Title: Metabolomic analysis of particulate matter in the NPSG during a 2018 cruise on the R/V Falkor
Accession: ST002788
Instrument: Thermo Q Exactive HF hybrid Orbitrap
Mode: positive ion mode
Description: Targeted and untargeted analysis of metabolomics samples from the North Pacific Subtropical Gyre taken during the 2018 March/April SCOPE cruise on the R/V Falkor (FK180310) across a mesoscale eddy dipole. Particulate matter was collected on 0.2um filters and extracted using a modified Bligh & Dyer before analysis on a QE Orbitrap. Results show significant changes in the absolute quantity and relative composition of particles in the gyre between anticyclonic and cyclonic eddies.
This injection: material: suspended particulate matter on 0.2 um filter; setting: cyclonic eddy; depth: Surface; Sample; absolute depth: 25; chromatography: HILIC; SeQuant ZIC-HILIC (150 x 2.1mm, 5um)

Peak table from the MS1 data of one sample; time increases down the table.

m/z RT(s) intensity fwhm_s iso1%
365.236 312 6.8e4 24 -
338.181 312 6.7e4 18 -
184.097 312 6.4e4 19 -
463.046 313 9.0e4 14 -
103.087 313 6.8e4 6 -
301.126 313 6.0e4 4 -
446.275 313 5.5e4 4 -
197.122 315 1.2e5 18 -
101.079 315 8.3e4 208 -
359.206 315 7.7e4 11 -
466.265 315 7.1e4 17 -
161.132 315 6.3e4 26 -
448.290 315 6.0e4 12 -
406.207 315 6.2e4 5 -
408.223 316 1.7e5 373 -
393.231 316 6.4e4 7 -
295.153 316 6.2e4 13 -
84.081 316 6.0e4 8 -
237.149 317 1.4e5 375 -
196.116 317 8.1e4 16 -
431.003 317 7.5e4 23 -
369.189 317 7.3e4 174 -
278.211 317 7.0e4 9 -
259.154 317 6.9e4 7 -
332.243 317 5.6e4 16 -
243.159 318 8.1e4 123 -
385.184 318 6.7e4 45 -
251.985 319 7.2e4 4 -
165.062 319 6.7e4 17 -
377.236 319 5.7e4 7 -
284.149 319 5.5e4 4 -
244.154 320 1.8e5 470 -
271.154 320 1.8e5 445 -
381.231 320 9.8e4 412 -
191.107 320 8.5e4 28 -
135.102 320 7.0e4 18 -
379.215 320 6.9e4 16 -
157.170 321 7.6e4 30 -
184.105 321 7.2e4 7 -
105.045 321 6.1e4 9 -
